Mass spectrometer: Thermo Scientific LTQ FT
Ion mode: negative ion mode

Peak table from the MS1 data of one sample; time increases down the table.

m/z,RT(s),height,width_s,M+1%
1108.559,2141,2.7e3,11,55
1093.509,2141,1.3e3,11,-
851.299,2141,1.3e3,19,-
418.086,2141,7.3e2,83,-
527.251,2143,9.7e2,24,-
943.258,2143,9.6e2,16,-
1095.527,2146,3.2e3,24,53
791.279,2146,1.7e3,43,-
316.948,2146,1.5e3,114,-
989.258,2146,1.3e3,11,-
224.763,2146,9.1e2,87,-
289.950,2146,8.4e2,104,-
721.274,2149,2.2e3,19,-
775.283,2149,2.1e3,19,-
422.925,2149,1.3e3,126,-
695.278,2149,1.0e3,13,-
745.272,2151,1.5e3,19,-
686.229,2151,1.3e3,21,-
705.268,2151,9.5e2,11,-
1211.469,2151,9.3e2,11,-
1209.800,2151,9.3e2,11,158
568.193,2151,7.8e2,13,-
829.323,2154,1.7e3,187,-
554.216,2154,9.1e2,13,-
857.318,2154,7.5e2,38,-
851.225,2157,1.1e3,13,-
572.066,2157,8.5e2,102,-
164.951,2157,8.4e2,256,-
661.309,2159,3.1e3,15,-
1149.704,2159,9.4e2,47,-
698.217,2162,2.0e3,927,-
699.346,2162,1.3e3,15,-
1088.533,2162,1.2e3,10,-
1202.524,2165,3.0e3,12,58
1386.523,2165,2.1e3,15,-
1378.525,2165,1.8e3,15,132
1408.856,2165,1.3e3,12,-
501.198,2165,1.0e3,17,-
1124.508,2165,9.5e2,10,-
652.026,2165,9.2e2,72,-
1106.541,2167,8.8e3,15,67
1364.851,2167,5.9e3,15,22
1362.852,2167,4.5e3,15,273
1436.515,2167,2.0e3,9,159
1074.514,2167,1.8e3,10,-
1385.852,2167,1.4e3,12,130
435.188,2167,1.0e3,15,-
585.152,2167,7.4e2,17,-
697.214,2169,4.9e3,1025,-
1365.188,2169,4.7e3,12,-
675.163,2169,2.5e3,25,45
1365.518,2169,1.9e3,20,-
745.331,2169,1.8e3,12,-
801.283,2169,1.5e3,12,-
804.304,2169,1.2e3,20,-
1401.529,2169,9.1e2,12,-
591.168,2169,9.0e2,23,-
455.193,2172,8.5e3,20,22
411.203,2172,6.8e3,25,23
523.180,2172,3.8e3,25,24
833.362,2172,3.3e3,1024,52
322.123,2172,1.4e3,166,-
552.065,2172,9.9e2,116,-
697.145,2172,8.4e2,26,-
1011.305,2172,7.9e2,72,-
463.914,2172,7.8e2,72,-
441.933,2172,7.3e2,91,-
364.893,2174,8.6e2,64,-
729.393,2174,7.4e2,42,-
1097.543,2177,4.3e3,19,62
1095.527,2177,3.0e3,14,58
491.214,2177,7.5e2,11,-
1166.567,2179,7.5e3,25,54
380.129,2179,3.5e3,416,-
547.184,2179,2.6e3,14,30
863.359,2179,1.1e3,14,-
448.117,2179,1.0e3,112,-
1373.632,2182,3.3e3,11,71
1227.573,2182,3.2e3,11,62
769.296,2182,3.1e3,19,40
686.310,2182,3.0e3,11,47
766.310,2182,2.8e3,11,67
819.298,2182,1.3e3,11,-
709.313,2182,1.2e3,11,-
753.228,2185,8.0e3,17,36
659.287,2185,5.4e3,14,68
1088.534,2185,2.0e3,11,74
821.216,2185,1.1e3,17,-
833.456,2188,1.3e3,19,-
224.763,2191,9.5e2,27,-
554.216,2194,1.5e3,14,-
761.327,2194,7.4e2,11,-
845.218,2196,4.1e3,15,37
1179.613,2196,7.8e2,19,-
383.135,2199,9.3e2,11,-
1181.613,2199,7.5e2,45,-
691.319,2201,2.6e3,14,-
207.051,2201,7.8e2,20,-
1128.501,2204,4.7e3,10,-
1099.686,2204,4.2e3,220,-
